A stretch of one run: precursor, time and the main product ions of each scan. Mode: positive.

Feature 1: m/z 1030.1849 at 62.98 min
908.157   6 | 909.098   21 | 997.042   100 | 1013.064   18

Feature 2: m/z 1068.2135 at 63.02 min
955.618   17 | 956.612   11 | 1011.687   100 | 1012.589   57

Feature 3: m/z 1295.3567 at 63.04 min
281.120   7 | 298.223   6 | 341.080   18 | 343.102   13 | 355.033   57 | 356.163   9 | 357.310   10 | 371.233   14 | 429.124   33 | 429.960   9 | 431.118   14 | 445.151   10 | 503.340   17 | 504.211   15 | 505.257   18 | 727.302   6 | 891.399   6 | 1039.228   7 | 1244.802   10 | 1259.782   18 | 1260.793   25 | 1261.439   100

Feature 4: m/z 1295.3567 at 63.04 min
267.109   8 | 341.133   8 | 354.015   10 | 355.149   44 | 356.171   21 | 371.139   12 | 429.257   62 | 430.236   20 | 445.229   9 | 503.254   38 | 504.288   13 | 741.284   9 | 798.728   15 | 799.351   12 | 1022.313   10 | 1085.693   8 | 1233.063   8 | 1258.346   18 | 1259.735   76 | 1260.432   100 | 1276.999   10 | 1278.146   17

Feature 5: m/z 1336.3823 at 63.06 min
550.212   45 | 702.386   59 | 756.713   29 | 803.748   45 | 842.737   70 | 849.666   32 | 888.963   48 | 923.175   87 | 953.678   29 | 982.063   31 | 982.840   52 | 1040.889   59 | 1078.546   42 | 1081.962   35 | 1086.919   100 | 1089.043   48 | 1120.956   43 | 1249.112   97 | 1266.142   38 | 1277.066   70 | 1283.129   40 | 1320.186   93

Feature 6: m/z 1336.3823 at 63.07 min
449.695   18 | 501.500   24 | 754.743   18 | 774.644   30 | 800.781   11 | 827.727   52 | 896.869   27 | 914.962   20 | 934.706   42 | 954.931   40 | 962.872   14 | 1008.799   53 | 1079.169   35 | 1144.516   15 | 1240.057   10 | 1248.031   100 | 1263.261   21 | 1274.179   35 | 1276.996   95 | 1293.222   32 | 1318.215   51 | 1318.882   43

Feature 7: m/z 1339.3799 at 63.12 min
486.827   16 | 566.294   15 | 696.497   15 | 731.591   12 | 908.857   14 | 946.925   15 | 949.433   13 | 955.348   11 | 1010.707   12 | 1029.023   14 | 1055.794   16 | 1111.861   12 | 1135.215   19 | 1161.822   11 | 1171.030   13 | 1191.243   34 | 1247.287   12 | 1257.801   16 | 1312.634   15 | 1321.256   14 | 1324.281   45 | 1339.363   100

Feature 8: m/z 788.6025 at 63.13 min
184.018   100 | 603.603   10 | 647.647   41 | 732.344   6

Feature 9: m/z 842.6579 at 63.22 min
184.005   100 | 657.699   10 | 782.961   4 | 783.698   8 | 784.718   6 | 787.471   6 | 824.831   7

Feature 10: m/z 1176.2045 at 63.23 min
952.051   17 | 966.192   20 | 1039.327   14 | 1040.138   71 | 1054.135   13 | 1070.146   11 | 1127.075   8 | 1128.140   100 | 1140.996   5 | 1142.168   59 | 1143.051   5 | 1144.290   18 | 1159.078   12 | 1160.227   35

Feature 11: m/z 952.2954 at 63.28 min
237.029   20 | 681.239   8 | 902.677   28 | 903.280   100

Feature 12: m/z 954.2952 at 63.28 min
163.060   5 | 237.079   100 | 238.079   24 | 239.075   19 | 311.097   5

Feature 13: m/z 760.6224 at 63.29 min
184.018   22 | 364.312   7 | 365.315   9 | 392.364   7 | 393.350   10 | 394.352   4 | 420.371   11 | 421.379   17 | 422.462   9 | 619.707   100 | 742.699   7

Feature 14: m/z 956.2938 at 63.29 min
163.060   6 | 237.079   100 | 238.079   45 | 239.075   49 | 240.077   9 | 311.097   5

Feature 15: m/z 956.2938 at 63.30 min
237.020   9 | 238.029   4 | 239.022   5 | 905.796   8 | 906.575   24 | 907.279   100

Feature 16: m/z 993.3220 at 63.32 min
496.709   40 | 497.598   34 | 527.421   9 | 608.679   13 | 711.611   14 | 737.055   8 | 770.747   8 | 811.735   20 | 821.609   9 | 831.214   46 | 869.819   9 | 870.654   8 | 905.119   100 | 907.968   10 | 911.778   13 | 932.146   10 | 932.959   22 | 933.734   26 | 934.771   20 | 974.932   29 | 975.857   78 | 976.773   10

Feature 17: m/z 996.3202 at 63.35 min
281.098   20 | 282.081   16 | 308.334   14 | 347.391   14 | 355.040   26 | 371.237   64 | 429.176   27 | 445.249   32 | 480.349   13 | 558.674   13 | 785.351   17 | 810.882   21 | 811.602   17 | 908.185   40 | 909.352   18 | 910.272   15 | 914.775   20 | 936.320   16 | 937.211   44 | 939.988   19 | 977.968   31 | 978.916   100

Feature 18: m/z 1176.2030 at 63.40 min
547.333   5 | 877.115   5 | 951.074   10 | 965.147   10 | 1039.047   51 | 1053.254   13 | 1069.192   5 | 1127.064   52 | 1141.128   100 | 1143.205   11 | 1159.125   10

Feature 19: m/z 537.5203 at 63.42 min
99.032   13 | 113.013   10 | 123.014   6 | 127.038   13 | 137.022   5 | 141.009   19 | 151.038   4 | 155.020   23 | 169.082   18 | 183.122   9 | 225.135   37 | 239.256   17 | 257.255   7 | 263.237   32 | 281.181   100 | 297.243   34 | 519.557   8 | 520.216   7

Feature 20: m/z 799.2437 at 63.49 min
183.956   77 | 184.915   6 | 591.614   7 | 592.645   5 | 615.702   5 | 618.679   4 | 657.621   21 | 658.654   15 | 711.701   6 | 738.555   12 | 739.588   100 | 740.569   28 | 755.581   18 | 756.621   9 | 780.784   12 | 781.709   16

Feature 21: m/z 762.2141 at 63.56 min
147.065   28 | 149.044   41 | 151.041   18 | 184.073   100 | 221.084   33 | 223.080   21 | 225.042   15 | 281.050   49 | 282.051   35 | 283.047   59 | 299.061   23 | 300.061   18 | 301.058   29 | 341.017   24 | 342.017   19 | 343.014   47 | 344.015   17 | 357.067   27 | 361.025   22 | 417.033   34 | 418.033   17 | 419.033   16

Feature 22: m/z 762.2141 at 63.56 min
184.001   20 | 281.025   64 | 282.042   53 | 283.025   100 | 284.016   34 | 285.008   22 | 301.035   10 | 342.020   11 | 343.021   20 | 357.076   16 | 417.064   10 | 429.131   15 | 430.233   19 | 431.104   59 | 432.103   29 | 433.098   31 | 503.112   14 | 504.152   23 | 505.148   85 | 506.147   60 | 507.136   97 | 620.668   29

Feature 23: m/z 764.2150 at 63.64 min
184.078   15 | 281.053   37 | 282.066   44 | 283.057   98 | 284.049   60 | 285.053   52 | 286.028   13 | 301.086   13 | 343.057   16 | 344.053   14 | 345.047   14 | 359.097   13 | 431.165   31 | 432.169   37 | 433.141   52 | 434.136   22 | 435.163   17 | 505.190   38 | 506.217   50 | 507.185   100 | 508.202   57 | 509.179   52

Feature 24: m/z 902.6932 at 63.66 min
183.975   100 | 592.487   9 | 761.760   10 | 842.787   25 | 843.766   13 | 884.841   5

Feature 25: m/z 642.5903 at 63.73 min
108.078   6 | 147.832   4 | 158.907   5 | 170.063   6 | 171.984   6 | 203.776   4 | 211.856   6 | 264.268   20 | 278.283   21 | 285.297   7 | 308.214   4 | 344.847   5 | 360.141   5 | 370.186   5 | 443.138   6 | 523.051   8 | 572.540   6 | 606.602   8 | 609.150   6 | 624.619   100

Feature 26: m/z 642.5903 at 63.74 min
339.317   13 | 340.290   34 | 341.321   35 | 342.293   42 | 343.337   30 | 369.317   8 | 383.355   6 | 537.644   5 | 584.516   5 | 606.688   4 | 607.643   100 | 624.702   63 | 625.620   75

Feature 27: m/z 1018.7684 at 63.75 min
328.990   11 | 388.081   20 | 389.015   7 | 390.174   7 | 414.002   6 | 428.301   6 | 496.655   12 | 650.351   6 | 676.632   15 | 711.538   10 | 825.842   6 | 836.607   19 | 838.762   10 | 856.611   24 | 864.887   8 | 958.770   25 | 959.822   21 | 960.628   59 | 999.116   7 | 1000.164   11 | 1000.911   100 | 1001.699   12

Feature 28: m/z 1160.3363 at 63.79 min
281.109   26 | 342.002   5 | 355.135   43 | 356.219   9 | 369.243   8 | 371.182   9 | 429.324   20 | 430.230   12 | 458.443   18 | 503.253   6 | 504.252   17 | 557.784   12 | 578.088   10 | 856.699   15 | 870.848   7 | 1073.307   39 | 1110.966   13 | 1112.252   100 | 1125.703   9 | 1126.348   34 | 1143.150   11 | 1143.948   10

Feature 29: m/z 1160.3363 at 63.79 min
250.943   11 | 298.943   7 | 326.919   8 | 341.019   15 | 355.146   50 | 429.072   58 | 445.014   13 | 503.274   10 | 519.272   14 | 547.379   7 | 549.607   19 | 810.700   8 | 937.905   10 | 980.295   9 | 1072.070   10 | 1076.816   12 | 1100.578   8 | 1110.019   21 | 1111.154   100 | 1112.123   7 | 1125.200   29 | 1142.221   21

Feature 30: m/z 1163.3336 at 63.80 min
325.155   14 | 343.025   45 | 354.979   27 | 356.185   41 | 371.382   11 | 429.150   60 | 430.346   31 | 431.181   15 | 432.076   27 | 658.796   10 | 879.946   18 | 906.856   17 | 1001.928   10 | 1061.108   16 | 1065.024   14 | 1074.971   12 | 1114.281   100 | 1128.305   28 | 1132.186   30 | 1137.482   43 | 1145.155   48 | 1146.071   50

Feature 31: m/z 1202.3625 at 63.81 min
490.686   16 | 548.398   16 | 557.437   13 | 571.481   13 | 576.344   39 | 579.510   12 | 591.712   27 | 594.649   28 | 598.596   18 | 763.581   15 | 818.780   14 | 837.654   18 | 839.795   26 | 984.123   17 | 1114.309   17 | 1115.148   46 | 1143.050   34 | 1143.872   33 | 1168.016   13 | 1174.131   15 | 1185.168   100 | 1185.913   23

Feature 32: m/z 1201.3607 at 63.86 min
344.428   32 | 367.293   39 | 521.677   33 | 547.432   89 | 575.303   36 | 622.426   62 | 668.659   61 | 801.378   34 | 824.045   41 | 877.952   30 | 881.686   33 | 951.250   27 | 1025.964   29 | 1041.021   73 | 1113.582   32 | 1116.384   28 | 1140.775   57 | 1142.320   58 | 1171.763   29 | 1184.163   74 | 1185.140   100 | 1194.111   40

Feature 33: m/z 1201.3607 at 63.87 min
547.206   86 | 548.540   15 | 551.391   15 | 573.575   31 | 596.462   15 | 597.471   30 | 598.738   14 | 618.491   16 | 639.527   16 | 757.113   15 | 773.613   15 | 794.400   16 | 865.970   14 | 996.227   20 | 1009.972   27 | 1113.041   33 | 1141.008   32 | 1142.028   31 | 1171.346   18 | 1183.409   100 | 1184.090   69 | 1185.153   13

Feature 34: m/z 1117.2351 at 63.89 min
622.841   48 | 907.220   10 | 980.297   5 | 981.181   28 | 993.375   5 | 994.235   13 | 995.153   64 | 1010.231   13 | 1011.175   50 | 1058.042   5 | 1068.515   11 | 1069.185   46 | 1082.499   19 | 1083.216   100 | 1084.546   6 | 1085.276   11 | 1100.153   12 | 1101.140   34

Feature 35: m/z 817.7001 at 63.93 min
184.023   100 | 185.003   25 | 185.994   8 | 799.781   24

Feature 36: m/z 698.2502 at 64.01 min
147.065   19 | 149.045   35 | 207.032   29 | 221.084   100 | 225.042   44 | 239.095   21 | 281.051   42 | 295.103   31 | 299.061   19 | 355.069   9 | 369.121   13

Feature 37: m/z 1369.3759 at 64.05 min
341.072   9 | 355.107   35 | 356.230   8 | 357.087   16 | 369.197   5 | 371.121   14 | 429.153   52 | 430.247   14 | 431.228   10 | 445.177   12 | 503.228   12 | 504.169   21 | 505.133   14 | 574.740   7 | 965.378   6 | 1090.862   6 | 1212.810   6 | 1331.534   6 | 1333.291   12 | 1334.366   32 | 1335.300   100 | 1352.951   7

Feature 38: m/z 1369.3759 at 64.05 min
281.105   9 | 325.072   7 | 341.068   13 | 342.126   5 | 355.040   54 | 356.105   12 | 371.193   7 | 429.121   52 | 430.130   34 | 445.162   15 | 446.310   8 | 503.230   30 | 504.362   19 | 577.038   6 | 821.639   13 | 964.300   8 | 1112.312   6 | 1309.609   7 | 1317.885   9 | 1331.251   7 | 1333.361   43 | 1334.400   100

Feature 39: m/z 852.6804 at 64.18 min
183.959   21 | 711.656   100 | 792.652   19 | 793.629   18

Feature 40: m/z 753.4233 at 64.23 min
340.012   27 | 361.390   42 | 362.381   8 | 378.765   8 | 379.406   100 | 380.329   20 | 392.299   4 | 735.735   5 | 736.450   15

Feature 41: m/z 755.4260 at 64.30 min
340.021   18 | 341.065   14 | 342.099   16 | 361.438   37 | 378.367   5 | 379.428   100 | 380.428   53 | 381.422   82 | 736.840   6 | 738.218   73

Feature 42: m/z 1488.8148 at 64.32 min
317.007   46 | 585.532   47 | 718.746   47 | 870.416   57 | 899.651   50 | 960.754   46 | 1076.005   100 | 1088.855   46 | 1157.527   41 | 1185.287   40 | 1208.692   40 | 1218.856   59 | 1222.224   51 | 1315.437   76 | 1325.211   74 | 1343.128   42 | 1351.965   43 | 1384.889   47 | 1387.381   96 | 1428.370   38 | 1461.707   56 | 1470.405   75

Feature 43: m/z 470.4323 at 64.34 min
469.451   11 | 470.506   100

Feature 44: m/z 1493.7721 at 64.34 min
599.766   15 | 601.700   14 | 761.732   16 | 762.854   19 | 769.863   16 | 774.828   24 | 775.719   14 | 785.819   13 | 873.556   20 | 875.825   32 | 877.677   73 | 891.612   78 | 893.686   100 | 895.737   18 | 902.215   25 | 903.689   26 | 918.085   19 | 919.744   18 | 1212.944   13 | 1302.777   16 | 1322.286   21 | 1476.197   42

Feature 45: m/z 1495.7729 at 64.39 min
573.786   49 | 604.786   43 | 654.681   34 | 660.677   39 | 762.551   32 | 776.712   31 | 847.469   54 | 849.945   31 | 874.677   36 | 892.582   73 | 893.628   50 | 896.856   38 | 897.691   56 | 899.592   34 | 923.645   100 | 984.960   32 | 1070.206   41 | 1215.811   49 | 1233.692   33 | 1280.085   36 | 1323.249   32 | 1478.225   92

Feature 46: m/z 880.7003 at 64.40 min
183.970   100 | 184.964   22 | 185.974   7 | 739.714   7 | 820.703   7 | 821.750   9

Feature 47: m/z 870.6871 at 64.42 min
184.014   100 | 685.820   5 | 810.715   9 | 811.713   8 | 827.680   7

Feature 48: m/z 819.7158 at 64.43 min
183.962   100 | 184.945   25 | 185.962   9 | 801.772   13

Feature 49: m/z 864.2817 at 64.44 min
146.981   5 | 184.073   21 | 237.079   100 | 238.079   24 | 239.075   22 | 311.097   5 | 680.629   23 | 681.638   8 | 804.623   8

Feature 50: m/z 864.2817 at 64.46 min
184.003   5 | 206.961   7 | 237.008   100 | 238.009   28 | 239.020   26 | 311.035   12 | 313.177   5 | 355.060   5 | 357.055   5 | 371.122   8 | 373.108   5 | 385.181   4 | 447.201   5 | 461.210   4 | 609.266   4 | 680.764   6 | 681.700   7 | 684.750   31 | 702.806   11 | 782.647   6 | 804.663   100 | 805.657   72

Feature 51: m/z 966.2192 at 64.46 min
147.065   39 | 149.045   68 | 207.032   14 | 221.084   83 | 225.042   19 | 237.079   10 | 239.094   18 | 281.050   27 | 285.009   6 | 299.061   11 | 326.965   6 | 341.017   16 | 355.069   9 | 359.027   7 | 400.984   23 | 415.035   7 | 460.950   35 | 475.002   13 | 534.969   49 | 594.935   64 | 608.987   10 | 668.954   100

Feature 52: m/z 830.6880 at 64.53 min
183.986   100 | 184.972   24 | 185.952   8 | 689.670   32 | 771.582   7 | 787.551   7 | 812.851   8

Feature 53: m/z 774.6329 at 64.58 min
184.020   100 | 633.692   54 | 731.572   9 | 756.767   5

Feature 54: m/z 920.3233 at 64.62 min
236.968   16 | 355.021   8 | 607.177   5 | 735.654   4 | 827.873   5 | 829.208   100 | 832.511   7 | 837.651   6 | 838.786   8 | 860.671   18 | 861.693   8 | 901.742   15 | 902.690   22

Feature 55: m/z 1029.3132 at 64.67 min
237.079   100 | 238.079   39 | 239.075   25 | 240.077   5 | 311.098   5

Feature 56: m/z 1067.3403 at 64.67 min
329.041   18 | 388.255   16 | 389.091   24 | 448.234   14 | 453.179   16 | 459.349   25 | 460.406   29 | 461.413   31 | 635.561   71 | 727.708   31 | 728.592   22 | 755.829   14 | 757.592   14 | 801.628   17 | 979.163   15 | 979.809   15 | 1007.588   37 | 1008.359   16 | 1010.078   15 | 1011.747   100 | 1049.053   38 | 1050.047   98

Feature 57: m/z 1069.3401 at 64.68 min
331.078   17 | 390.203   24 | 462.481   27 | 471.444   24 | 619.647   28 | 637.845   25 | 775.659   20 | 784.854   17 | 797.672   21 | 843.568   20 | 893.206   18 | 928.626   16 | 956.625   29 | 957.828   21 | 965.145   50 | 1002.104   18 | 1009.678   47 | 1013.379   20 | 1024.955   18 | 1050.974   100 | 1051.870   37 | 1052.958   35

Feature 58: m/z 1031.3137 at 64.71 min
163.060   4 | 223.063   4 | 237.079   100 | 238.079   50 | 239.075   56 | 240.077   15 | 311.097   4

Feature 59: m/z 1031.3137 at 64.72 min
237.051   5 | 981.528   19 | 982.343   100

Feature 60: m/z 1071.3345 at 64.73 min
251.055   24 | 267.039   33 | 281.083   21 | 325.079   13 | 326.116   17 | 341.095   46 | 342.057   17 | 355.086   70 | 356.163   34 | 371.042   73 | 372.134   49 | 429.252   72 | 430.083   40 | 445.172   100 | 446.210   75 | 504.219   26 | 519.105   21 | 520.214   28 | 967.017   15 | 1010.982   14 | 1053.010   29 | 1054.104   32

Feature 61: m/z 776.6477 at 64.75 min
184.012   100 | 392.327   8 | 591.639   7 | 635.684   5

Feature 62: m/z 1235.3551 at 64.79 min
281.970   14 | 341.057   10 | 341.993   9 | 355.132   21 | 356.094   25 | 357.221   19 | 372.320   9 | 429.108   34 | 430.170   8 | 431.116   10 | 503.330   32 | 505.193   10 | 529.530   9 | 601.546   9 | 651.328   11 | 949.255   8 | 1171.386   18 | 1186.278   46 | 1187.200   100 | 1201.181   28 | 1218.221   20 | 1219.234   17

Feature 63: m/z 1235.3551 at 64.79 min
281.127   17 | 325.148   7 | 355.126   27 | 356.133   22 | 371.095   7 | 429.126   40 | 430.229   21 | 477.862   8 | 503.144   22 | 504.151   15 | 737.920   11 | 828.801   9 | 879.963   8 | 947.551   7 | 1147.141   16 | 1177.651   9 | 1185.189   19 | 1186.439   100 | 1199.327   11 | 1200.514   20 | 1217.317   33 | 1218.211   16

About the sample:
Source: Homo sapiens
MS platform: LTQ Orbitrap Velos
Sample: time: 3 hours; material: Calu-3 2B4 cells; treatment: MERS-CoV delta35 mutant infection; method: lipidomics, positive mode
Title: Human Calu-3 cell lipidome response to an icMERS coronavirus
